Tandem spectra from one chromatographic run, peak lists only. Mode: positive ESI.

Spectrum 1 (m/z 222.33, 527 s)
222.37 (169)
222.33 (1000)
178.30 (390)
173.55 (213)
163.20 (173)
135.18 (286)
119.17 (375)
112.08 (125)
91.14 (295)
58.12 (498)

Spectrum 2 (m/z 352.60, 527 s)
352.60 (54)
352.56 (28)
352.53 (19)
335.52 (19)
321.54 (116)
320.54 (1000)
288.48 (124)
218.26 (20)
209.32 (31)
173.54 (48)

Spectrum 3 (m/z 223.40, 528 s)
223.40 (678)
183.17 (103)
165.22 (108)
160.13 (245)
156.13 (91)
155.14 (95)
142.10 (563)
132.10 (151)
114.08 (1000)
93.16 (186)

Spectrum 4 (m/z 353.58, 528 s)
353.63 (253)
353.60 (99)
353.58 (1000)
353.54 (148)
321.54 (492)
272.19 (109)
267.18 (107)
249.15 (135)
221.12 (87)
173.54 (159)

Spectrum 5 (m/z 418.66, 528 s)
418.71 (409)
401.62 (573)
329.49 (232)
201.31 (1000)
183.28 (186)
149.17 (394)
147.21 (216)
129.18 (464)
123.18 (625)
111.15 (305)

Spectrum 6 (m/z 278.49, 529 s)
278.52 (87)
278.49 (1000)
278.45 (22)
237.17 (22)
219.27 (445)
214.13 (54)
201.25 (127)
173.54 (48)
166.25 (24)
149.17 (25)

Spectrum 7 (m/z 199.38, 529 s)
199.38 (367)
159.12 (59)
138.12 (66)
115.09 (135)
100.17 (276)
83.17 (73)
74.17 (1000)
72.12 (76)
55.99 (84)
55.11 (61)

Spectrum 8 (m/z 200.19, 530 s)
200.38 (244)
177.15 (170)
159.12 (375)
154.11 (200)
138.12 (498)
136.08 (291)
115.09 (1000)
75.17 (210)
74.17 (351)
55.99 (635)

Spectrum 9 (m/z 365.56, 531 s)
365.64 (117)
365.59 (161)
365.56 (601)
365.52 (102)
334.50 (138)
333.50 (1000)
287.45 (336)
239.36 (84)
173.54 (177)
101.16 (101)

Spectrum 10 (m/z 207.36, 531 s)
207.40 (92)
207.34 (37)
167.18 (29)
144.14 (164)
126.11 (235)
121.10 (78)
103.07 (192)
89.15 (43)
85.04 (1000)
57.13 (24)

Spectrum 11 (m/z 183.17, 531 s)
173.55 (278)
155.14 (459)
142.12 (580)
132.11 (418)
123.20 (133)
119.09 (682)
114.08 (1000)
73.01 (189)
59.99 (219)
57.00 (187)

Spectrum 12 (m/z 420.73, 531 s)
420.73 (959)
420.70 (60)
420.66 (48)
379.59 (43)
173.55 (60)
173.54 (65)
149.24 (43)
95.16 (43)
94.16 (1000)
71.16 (65)

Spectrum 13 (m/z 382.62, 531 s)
382.67 (36)
382.61 (37)
359.38 (33)
188.29 (35)
187.28 (496)
173.54 (65)
161.28 (170)
129.18 (110)
103.18 (1000)
101.16 (85)

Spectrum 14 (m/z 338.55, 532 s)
297.40 (183)
233.16 (237)
215.13 (148)
187.28 (1000)
175.31 (226)
173.55 (162)
173.54 (139)
129.18 (229)
117.21 (867)
101.16 (290)

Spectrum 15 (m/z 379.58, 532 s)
359.38 (182)
187.28 (575)
173.55 (36)
161.28 (168)
146.85 (40)
146.84 (35)
129.18 (86)
121.22 (38)
103.18 (1000)
101.16 (65)

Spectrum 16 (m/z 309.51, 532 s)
309.56 (254)
309.52 (199)
291.48 (469)
273.46 (1000)
245.43 (145)
225.34 (204)
173.54 (367)
161.26 (162)
119.20 (254)
59.11 (305)

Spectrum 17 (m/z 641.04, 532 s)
641.04 (1000)
599.83 (38)
379.22 (35)
279.33 (35)
185.30 (37)
173.54 (131)
156.71 (37)
152.30 (40)
136.25 (268)
100.86 (33)

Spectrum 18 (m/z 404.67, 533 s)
404.67 (579)
386.64 (26)
137.20 (37)
136.20 (1000)
113.21 (11)
85.19 (12)

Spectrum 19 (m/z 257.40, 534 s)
257.40 (767)
201.28 (1000)
200.27 (647)
173.54 (46)
126.21 (24)
108.16 (26)
94.12 (26)
93.12 (98)
84.15 (31)
83.14 (42)

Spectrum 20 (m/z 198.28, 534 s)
198.28 (1000)
156.21 (52)
150.23 (39)
125.21 (50)
116.14 (33)
108.16 (109)
91.12 (162)
83.14 (173)
74.08 (36)
56.11 (58)

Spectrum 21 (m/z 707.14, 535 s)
707.14 (535)
618.66 (60)
544.93 (154)
347.57 (126)
273.46 (79)
173.54 (403)
112.21 (64)
101.22 (55)
100.21 (1000)
82.90 (67)

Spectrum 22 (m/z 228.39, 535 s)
228.46 (142)
168.30 (126)
164.13 (132)
164.10 (198)
143.13 (132)
130.22 (891)
126.14 (120)
120.09 (564)
71.16 (166)
70.13 (1000)

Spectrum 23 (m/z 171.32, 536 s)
171.32 (1000)
131.10 (69)
130.29 (42)
110.17 (33)
89.16 (588)
89.04 (60)
83.17 (194)
72.12 (846)
57.13 (35)
55.11 (181)

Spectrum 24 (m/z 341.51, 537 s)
341.62 (640)
341.51 (153)
301.37 (150)
295.57 (84)
197.25 (306)
173.54 (175)
145.27 (425)
139.15 (440)
99.08 (150)
89.15 (1000)

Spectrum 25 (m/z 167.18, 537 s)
167.27 (20)
167.18 (78)
162.17 (22)
144.14 (115)
126.11 (182)
121.10 (61)
107.19 (20)
103.07 (162)
85.04 (1000)
57.02 (114)

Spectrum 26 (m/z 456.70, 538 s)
456.70 (1000)
439.66 (157)
421.63 (134)
411.64 (110)
394.59 (329)
304.44 (134)
303.43 (988)
285.41 (272)
257.38 (448)
173.54 (178)

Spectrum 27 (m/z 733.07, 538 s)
716.06 (248)
715.05 (444)
635.01 (178)
507.84 (302)
506.84 (849)
433.73 (104)
432.73 (117)
414.70 (191)
146.85 (94)
136.20 (1000)

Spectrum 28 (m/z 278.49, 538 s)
278.52 (196)
278.49 (839)
278.45 (46)
219.27 (1000)
214.13 (147)
201.25 (305)
173.54 (85)
170.10 (66)
166.25 (51)
149.17 (60)

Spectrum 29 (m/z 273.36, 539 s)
273.45 (95)
273.44 (213)
215.26 (961)
187.20 (377)
175.19 (1000)
173.54 (156)
117.19 (78)
99.18 (167)
59.11 (167)
57.09 (388)

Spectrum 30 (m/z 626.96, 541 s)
430.68 (302)
429.67 (1000)
260.42 (120)
259.41 (565)
245.38 (690)
227.35 (690)
203.33 (188)
189.30 (290)
173.54 (276)
125.22 (206)

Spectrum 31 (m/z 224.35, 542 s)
224.35 (1000)
165.22 (411)
160.13 (229)
155.14 (273)
142.10 (193)
132.11 (236)
121.18 (250)
114.08 (508)
93.16 (646)
79.13 (187)

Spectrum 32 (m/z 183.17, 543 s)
142.12 (234)
142.10 (143)
132.11 (125)
123.20 (100)
119.09 (559)
114.08 (1000)
101.06 (203)
91.04 (105)
59.99 (164)
57.00 (145)

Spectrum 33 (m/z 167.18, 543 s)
167.27 (25)
167.18 (63)
162.17 (21)
144.14 (131)
126.11 (202)
121.10 (80)
107.19 (24)
103.07 (151)
85.04 (1000)
57.02 (99)

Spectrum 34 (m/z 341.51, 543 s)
341.62 (213)
341.51 (226)
197.25 (123)
173.55 (75)
145.27 (423)
139.15 (365)
125.12 (76)
99.08 (81)
89.15 (1000)
83.17 (51)

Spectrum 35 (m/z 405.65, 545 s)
405.65 (254)
405.63 (75)
405.59 (74)
387.62 (52)
173.54 (133)
137.18 (1000)
124.16 (85)
121.22 (33)
109.21 (34)
71.16 (37)

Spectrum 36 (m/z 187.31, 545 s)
187.31 (449)
173.54 (107)
120.09 (20)
119.08 (27)
105.15 (39)
88.11 (1000)
83.17 (293)
76.57 (18)
55.31 (21)
55.11 (181)

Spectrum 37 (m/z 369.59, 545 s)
369.62 (49)
369.59 (1000)
369.55 (67)
329.42 (33)
328.41 (75)
259.46 (35)
195.33 (33)
173.54 (143)
173.53 (37)
84.67 (34)

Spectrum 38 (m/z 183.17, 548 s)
183.17 (136)
173.55 (163)
155.14 (333)
142.12 (806)
132.10 (402)
119.09 (734)
114.08 (1000)
73.01 (137)
59.99 (249)
57.00 (136)

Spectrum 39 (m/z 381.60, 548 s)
381.60 (1000)
381.57 (29)
376.33 (30)
359.38 (92)
311.57 (28)
173.55 (38)
173.54 (134)
125.22 (33)
115.19 (37)
81.15 (34)

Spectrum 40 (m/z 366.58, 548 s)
366.58 (1000)
349.56 (39)
348.55 (136)
250.38 (44)
213.33 (43)
212.33 (662)
173.54 (61)
134.19 (104)
119.18 (59)
94.16 (25)

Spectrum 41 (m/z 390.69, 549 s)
390.69 (930)
390.65 (81)
390.61 (63)
390.58 (55)
173.54 (170)
167.20 (70)
149.17 (1000)
122.22 (570)
97.16 (62)
71.16 (215)

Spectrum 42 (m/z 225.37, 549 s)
225.42 (767)
225.35 (1000)
162.17 (468)
162.13 (533)
144.14 (482)
121.22 (660)
118.10 (990)
114.08 (387)
93.16 (347)
85.04 (878)

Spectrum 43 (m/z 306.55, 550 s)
306.55 (1000)
306.51 (53)
289.47 (63)
275.49 (55)
274.49 (141)
265.45 (98)
173.54 (116)
171.31 (65)
161.26 (47)
137.20 (115)

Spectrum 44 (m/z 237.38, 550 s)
237.47 (1000)
237.38 (302)
219.36 (84)
177.30 (99)
173.54 (98)
173.15 (141)
155.12 (64)
132.08 (56)
127.10 (71)
109.21 (61)

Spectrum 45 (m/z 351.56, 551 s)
351.56 (1000)
351.53 (350)
234.00 (23)
202.18 (20)
173.55 (61)
168.81 (20)
135.30 (19)
127.88 (21)
89.15 (21)
71.09 (19)

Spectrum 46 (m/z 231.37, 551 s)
231.37 (1000)
203.34 (209)
189.31 (108)
185.32 (84)
175.25 (83)
173.54 (188)
171.29 (275)
150.10 (495)
106.07 (867)
69.10 (292)

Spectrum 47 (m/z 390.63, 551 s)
390.69 (496)
390.65 (124)
390.58 (71)
173.54 (165)
167.20 (137)
149.17 (1000)
122.22 (314)
97.16 (49)
94.16 (81)
71.16 (151)

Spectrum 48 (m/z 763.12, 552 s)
731.60 (139)
521.97 (117)
404.63 (272)
403.62 (1000)
230.37 (127)
229.37 (519)
223.51 (119)
173.55 (481)
173.54 (197)
173.29 (192)

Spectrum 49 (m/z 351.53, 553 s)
351.62 (82)
351.56 (1000)
351.53 (473)
311.47 (100)
282.02 (46)
173.55 (72)
173.54 (149)
123.20 (51)
109.21 (62)
101.16 (51)

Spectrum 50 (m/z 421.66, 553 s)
421.66 (183)
404.64 (46)
403.63 (246)
269.48 (40)
251.45 (150)
173.54 (42)
154.20 (44)
153.19 (1000)
125.22 (47)
97.20 (35)

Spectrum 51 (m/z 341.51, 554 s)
341.62 (66)
341.51 (339)
243.34 (259)
197.25 (96)
173.54 (92)
145.27 (461)
139.15 (206)
99.18 (68)
99.08 (101)
89.15 (1000)

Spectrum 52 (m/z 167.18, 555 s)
167.28 (17)
167.27 (39)
167.18 (70)
149.24 (16)
144.14 (121)
126.11 (174)
121.10 (70)
103.07 (180)
85.04 (1000)
57.02 (103)

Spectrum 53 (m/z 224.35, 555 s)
224.35 (1000)
165.22 (374)
160.13 (132)
142.10 (392)
121.18 (230)
114.08 (729)
93.16 (631)
91.14 (110)
79.13 (187)
58.12 (120)

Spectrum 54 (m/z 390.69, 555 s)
390.69 (763)
390.66 (54)
173.54 (229)
167.20 (118)
149.17 (1000)
122.22 (378)
109.21 (54)
95.18 (50)
83.17 (85)
71.16 (156)

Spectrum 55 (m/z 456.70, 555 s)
440.66 (585)
423.62 (219)
412.64 (363)
395.60 (1000)
304.44 (348)
303.43 (311)
285.41 (192)
258.39 (244)
257.38 (189)
173.55 (273)

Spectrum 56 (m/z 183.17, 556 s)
183.31 (214)
173.54 (306)
155.14 (395)
142.12 (717)
132.11 (363)
119.09 (697)
114.08 (1000)
73.01 (163)
59.99 (243)
57.00 (166)

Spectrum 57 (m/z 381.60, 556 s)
381.69 (35)
381.60 (1000)
381.57 (32)
381.52 (33)
359.38 (130)
316.81 (31)
202.64 (33)
173.55 (99)
173.54 (83)
115.19 (45)

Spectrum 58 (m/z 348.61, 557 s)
307.41 (385)
302.40 (211)
284.37 (390)
283.37 (235)
262.45 (766)
248.42 (1000)
226.44 (313)
212.41 (341)
173.54 (464)
86.18 (827)

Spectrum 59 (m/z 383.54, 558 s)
383.71 (130)
383.67 (38)
383.62 (136)
383.58 (57)
383.54 (1000)
361.38 (33)
347.53 (57)
243.28 (173)
203.82 (30)
173.54 (155)

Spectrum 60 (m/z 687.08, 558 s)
328.58 (196)
327.58 (894)
309.55 (236)
236.44 (185)
235.44 (1000)
218.41 (153)
217.41 (668)
173.55 (220)
173.54 (199)
95.18 (161)

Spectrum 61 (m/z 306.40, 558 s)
306.55 (1000)
306.48 (136)
283.37 (398)
274.49 (79)
265.34 (142)
192.36 (157)
173.55 (99)
163.27 (83)
137.20 (260)
85.04 (117)

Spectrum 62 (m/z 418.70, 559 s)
418.70 (637)
401.61 (135)
201.31 (191)
183.28 (52)
173.54 (145)
149.17 (68)
136.20 (1000)
129.18 (84)
111.15 (60)
71.16 (49)

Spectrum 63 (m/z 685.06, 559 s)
685.10 (55)
429.52 (64)
326.56 (227)
325.58 (56)
325.56 (1000)
251.45 (126)
223.43 (59)
173.55 (220)
173.54 (345)
155.26 (118)

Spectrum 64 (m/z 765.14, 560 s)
405.64 (161)
396.77 (141)
387.61 (522)
352.60 (281)
351.60 (1000)
313.50 (170)
277.49 (311)
259.46 (195)
173.55 (161)
146.84 (141)

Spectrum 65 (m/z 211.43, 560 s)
211.43 (1000)
170.15 (114)
147.11 (157)
130.11 (176)
129.08 (389)
115.09 (435)
97.06 (125)
95.18 (96)
89.04 (500)
55.99 (103)

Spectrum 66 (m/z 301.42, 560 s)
301.42 (1000)
265.40 (122)
261.18 (77)
256.17 (84)
238.14 (133)
183.32 (125)
173.55 (79)
173.54 (77)
165.29 (105)
97.16 (130)

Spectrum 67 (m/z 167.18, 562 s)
167.18 (62)
144.14 (126)
126.11 (202)
121.10 (87)
109.17 (21)
107.19 (29)
103.07 (158)
85.04 (1000)
57.09 (19)
57.02 (91)

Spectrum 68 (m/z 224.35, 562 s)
224.35 (1000)
165.22 (378)
160.13 (154)
142.10 (394)
121.18 (241)
114.08 (674)
93.16 (557)
91.14 (97)
79.13 (171)
58.12 (130)

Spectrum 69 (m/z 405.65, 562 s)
405.72 (34)
405.65 (264)
405.63 (63)
405.59 (64)
388.63 (74)
387.62 (292)
173.54 (47)
146.85 (39)
138.19 (40)
137.18 (1000)

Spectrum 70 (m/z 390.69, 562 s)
390.69 (1000)
390.66 (44)
390.58 (53)
173.54 (52)
167.20 (65)
149.17 (698)
122.22 (542)
94.16 (51)
85.19 (86)
71.16 (89)

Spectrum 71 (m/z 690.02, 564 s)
690.02 (1000)
527.81 (155)
330.60 (72)
329.59 (74)
319.89 (60)
238.46 (68)
173.55 (131)
173.54 (311)
107.25 (63)
97.86 (65)

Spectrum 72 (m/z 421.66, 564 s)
421.66 (199)
403.63 (113)
251.45 (62)
223.43 (31)
173.54 (62)
155.26 (49)
154.20 (35)
153.19 (1000)
113.21 (34)
95.18 (32)

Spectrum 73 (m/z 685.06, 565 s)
359.38 (35)
343.59 (59)
326.56 (221)
325.56 (1000)
251.45 (151)
173.54 (244)
141.23 (118)
109.21 (53)
95.18 (84)
81.15 (40)

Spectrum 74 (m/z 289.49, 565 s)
253.43 (187)
221.37 (1000)
193.35 (303)
173.54 (137)
171.31 (177)
137.20 (122)
129.18 (162)
113.21 (286)
85.19 (203)
57.13 (172)

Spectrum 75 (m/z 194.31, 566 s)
194.31 (1000)
149.21 (62)
135.18 (812)
130.15 (197)
112.10 (69)
112.08 (102)
107.16 (145)
102.12 (64)
71.03 (55)
58.12 (227)

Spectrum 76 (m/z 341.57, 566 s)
324.54 (73)
301.42 (1000)
291.48 (82)
273.46 (77)
265.40 (81)
183.28 (106)
173.55 (79)
173.54 (285)
121.22 (90)
97.16 (73)

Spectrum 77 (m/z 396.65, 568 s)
396.63 (98)
396.60 (80)
342.73 (71)
201.31 (605)
173.55 (810)
173.54 (186)
161.28 (180)
111.15 (90)
103.18 (1000)
74.22 (73)

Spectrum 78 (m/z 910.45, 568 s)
910.45 (714)
387.62 (457)
380.88 (268)
336.24 (270)
304.72 (272)
173.55 (1000)
173.54 (914)
173.52 (297)
146.85 (238)
137.18 (856)

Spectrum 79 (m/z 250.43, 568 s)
250.43 (1000)
250.39 (133)
233.35 (89)
232.44 (192)
227.18 (105)
173.54 (208)
126.11 (114)
86.05 (73)
85.04 (365)
61.23 (72)

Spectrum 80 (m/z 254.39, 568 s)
254.44 (347)
254.40 (484)
208.38 (52)
198.28 (1000)
173.55 (98)
144.14 (111)
126.11 (129)
103.07 (44)
91.12 (81)
85.04 (305)

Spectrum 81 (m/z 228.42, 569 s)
193.35 (269)
175.32 (449)
109.21 (523)
97.20 (186)
95.18 (1000)
83.17 (317)
81.15 (448)
69.14 (187)
67.12 (369)
55.11 (337)

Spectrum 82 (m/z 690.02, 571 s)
690.02 (1000)
552.59 (26)
528.81 (34)
527.81 (150)
394.31 (28)
308.96 (26)
237.46 (28)
173.55 (28)
173.55 (31)
173.54 (177)

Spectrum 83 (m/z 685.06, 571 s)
343.59 (107)
326.56 (252)
325.56 (1000)
251.45 (87)
223.43 (108)
173.55 (39)
173.54 (34)
155.26 (208)
141.27 (58)
113.21 (43)

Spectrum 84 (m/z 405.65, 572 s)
405.72 (460)
405.65 (398)
405.63 (48)
405.59 (49)
387.62 (113)
173.54 (89)
137.25 (90)
137.18 (1000)
136.25 (156)
85.19 (46)

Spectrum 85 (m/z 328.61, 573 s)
328.61 (151)
214.39 (834)
203.33 (190)
202.34 (138)
182.33 (346)
173.54 (114)
170.29 (264)
125.22 (108)
114.24 (960)
100.21 (1000)

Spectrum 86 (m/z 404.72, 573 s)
404.72 (1000)
387.62 (80)
363.57 (33)
137.25 (43)
137.18 (709)
136.25 (609)
125.22 (74)
113.21 (40)
109.21 (36)
97.20 (56)

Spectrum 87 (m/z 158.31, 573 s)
158.31 (1000)
158.25 (31)
117.63 (15)
102.19 (312)
100.17 (16)
74.06 (18)
59.11 (17)
58.20 (15)
58.12 (36)
57.13 (220)

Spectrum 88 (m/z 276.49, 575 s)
276.55 (342)
227.35 (222)
213.32 (210)
195.30 (200)
173.54 (299)
167.27 (448)
151.25 (1000)
133.22 (272)
89.15 (945)
67.12 (182)

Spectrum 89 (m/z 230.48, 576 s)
230.48 (1000)
230.35 (181)
212.45 (61)
173.54 (119)
146.86 (75)
146.85 (69)
132.23 (53)
72.15 (87)
62.12 (52)
57.13 (114)

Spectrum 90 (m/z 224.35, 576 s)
224.35 (1000)
183.17 (201)
165.22 (410)
160.13 (225)
155.14 (272)
142.10 (181)
132.11 (214)
121.18 (242)
114.08 (527)
93.16 (583)

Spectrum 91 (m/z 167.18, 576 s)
167.27 (18)
167.18 (56)
162.17 (27)
144.14 (107)
126.11 (186)
121.10 (65)
103.07 (160)
85.04 (1000)
57.02 (98)
55.07 (24)

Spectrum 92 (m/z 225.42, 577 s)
225.42 (1000)
225.35 (353)
166.22 (155)
162.17 (226)
162.13 (271)
144.14 (284)
141.14 (150)
118.10 (583)
100.21 (282)
85.04 (508)

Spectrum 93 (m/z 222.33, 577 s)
222.33 (116)
181.30 (1000)
178.30 (52)
163.27 (99)
135.25 (119)
121.22 (36)
119.17 (51)
107.19 (61)
91.14 (36)
58.12 (58)

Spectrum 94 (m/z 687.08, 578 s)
345.61 (85)
328.58 (232)
327.58 (1000)
271.50 (206)
235.44 (59)
225.44 (32)
217.41 (51)
173.54 (114)
97.20 (31)
95.18 (35)

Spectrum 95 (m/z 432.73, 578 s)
432.73 (640)
432.67 (87)
415.67 (84)
173.54 (105)
150.23 (142)
146.86 (70)
146.85 (71)
136.20 (1000)
123.18 (145)
71.16 (86)

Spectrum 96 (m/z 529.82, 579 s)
529.82 (1000)
405.60 (49)
195.42 (52)
173.55 (79)
173.54 (168)
154.01 (54)
130.85 (57)
125.87 (50)
84.87 (49)
80.87 (53)

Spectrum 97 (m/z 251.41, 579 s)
208.38 (74)
198.28 (1000)
173.54 (194)
167.18 (85)
154.28 (81)
144.14 (149)
126.11 (101)
91.12 (69)
85.04 (284)
83.14 (49)

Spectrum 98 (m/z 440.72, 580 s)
440.72 (79)
187.28 (571)
179.28 (67)
173.55 (145)
173.54 (111)
161.28 (246)
129.18 (117)
104.18 (79)
103.18 (1000)
101.16 (74)

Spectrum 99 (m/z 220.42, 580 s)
220.42 (1000)
220.39 (30)
220.35 (36)
179.28 (75)
173.55 (46)
173.54 (26)
138.12 (177)
120.20 (28)
115.09 (124)
55.99 (60)

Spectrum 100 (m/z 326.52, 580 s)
308.60 (148)
291.45 (216)
273.42 (216)
241.36 (144)
185.32 (136)
173.55 (117)
173.54 (287)
147.23 (147)
133.23 (1000)
59.11 (135)

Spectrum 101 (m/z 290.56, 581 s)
290.56 (1000)
290.54 (145)
290.50 (59)
273.45 (58)
250.43 (75)
242.49 (411)
173.54 (244)
122.20 (63)
88.16 (55)
57.13 (67)

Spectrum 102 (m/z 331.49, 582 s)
331.57 (103)
331.54 (266)
331.52 (175)
331.49 (1000)
303.47 (85)
299.44 (482)
271.41 (656)
173.55 (181)
173.54 (118)
149.21 (154)

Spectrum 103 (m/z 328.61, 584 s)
328.61 (95)
187.34 (65)
186.33 (1000)
173.54 (35)
154.28 (299)
142.30 (382)
111.23 (66)
109.21 (49)
95.18 (30)
69.14 (85)

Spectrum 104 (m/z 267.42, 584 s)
267.42 (135)
249.40 (96)
226.42 (1000)
225.42 (182)
193.28 (44)
165.29 (182)
103.14 (56)
101.22 (93)
100.21 (158)
61.10 (46)

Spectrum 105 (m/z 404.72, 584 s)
404.72 (1000)
227.35 (53)
173.54 (45)
137.25 (40)
136.25 (467)
108.19 (139)
107.19 (36)
95.18 (42)
83.17 (47)
81.15 (44)

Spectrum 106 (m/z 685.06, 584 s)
343.59 (87)
326.56 (208)
325.56 (1000)
251.45 (37)
233.42 (51)
215.39 (32)
205.40 (104)
173.54 (165)
121.22 (57)
95.18 (34)

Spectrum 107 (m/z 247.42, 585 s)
247.49 (209)
247.47 (227)
247.41 (190)
247.38 (261)
206.39 (246)
206.36 (401)
174.86 (158)
173.54 (1000)
164.25 (180)
137.23 (192)

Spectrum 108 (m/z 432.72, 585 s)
432.73 (881)
432.67 (89)
195.30 (67)
173.54 (479)
150.23 (160)
136.20 (1000)
133.22 (74)
121.22 (62)
109.21 (88)
88.85 (62)

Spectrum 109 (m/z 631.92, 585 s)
632.04 (53)
631.97 (66)
631.92 (1000)
579.86 (88)
443.63 (129)
429.60 (174)
353.62 (72)
173.54 (59)
146.85 (54)
137.18 (56)

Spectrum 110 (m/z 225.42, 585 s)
225.42 (1000)
185.21 (4)
143.26 (112)
141.14 (6)
118.10 (10)
100.21 (312)
85.04 (9)
83.17 (98)
61.10 (112)
55.11 (45)

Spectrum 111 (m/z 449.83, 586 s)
367.89 (27)
367.64 (23)
227.43 (46)
226.42 (987)
225.42 (1000)
203.73 (23)
173.54 (95)
105.06 (23)
101.22 (31)
100.21 (63)

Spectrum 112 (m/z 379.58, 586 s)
379.67 (169)
379.59 (1000)
379.55 (95)
327.50 (46)
250.33 (339)
232.31 (317)
173.55 (74)
173.54 (318)
123.20 (48)
93.16 (51)

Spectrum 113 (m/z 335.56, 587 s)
335.56 (300)
319.45 (303)
259.37 (1000)
241.34 (301)
235.44 (270)
223.35 (245)
129.18 (351)
109.21 (240)
101.16 (468)
95.18 (290)

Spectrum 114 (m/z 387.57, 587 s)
387.57 (1000)
353.55 (125)
351.56 (285)
335.52 (262)
303.46 (105)
185.26 (189)
173.54 (105)
125.18 (104)
109.17 (112)
97.16 (107)

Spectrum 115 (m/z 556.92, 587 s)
377.66 (118)
360.64 (131)
359.63 (339)
328.58 (323)
327.58 (1000)
279.37 (121)
271.50 (104)
235.44 (326)
217.41 (214)
173.54 (334)

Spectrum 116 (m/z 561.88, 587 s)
561.88 (1000)
561.80 (30)
399.67 (36)
383.62 (28)
365.59 (69)
293.45 (38)
266.35 (24)
173.54 (141)
169.83 (21)
163.50 (20)

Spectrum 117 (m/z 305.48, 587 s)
305.48 (521)
287.45 (1000)
264.46 (128)
259.43 (251)
245.40 (254)
229.35 (383)
217.37 (333)
199.35 (205)
161.26 (265)
159.27 (159)

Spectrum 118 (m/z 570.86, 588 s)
327.58 (258)
309.55 (267)
236.44 (275)
235.44 (1000)
218.41 (160)
217.41 (760)
135.25 (134)
109.21 (149)
95.18 (263)
81.15 (178)

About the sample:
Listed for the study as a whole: Synechococcus, environmental samples
Instrument: Orbitrap ID-X
Method: Orbitrap ID-X, positive mode, MS2
Extract: PPL solid-phase extraction
Material: algal extract
Project: DOM Interlab-LCMS 2021 - lab13
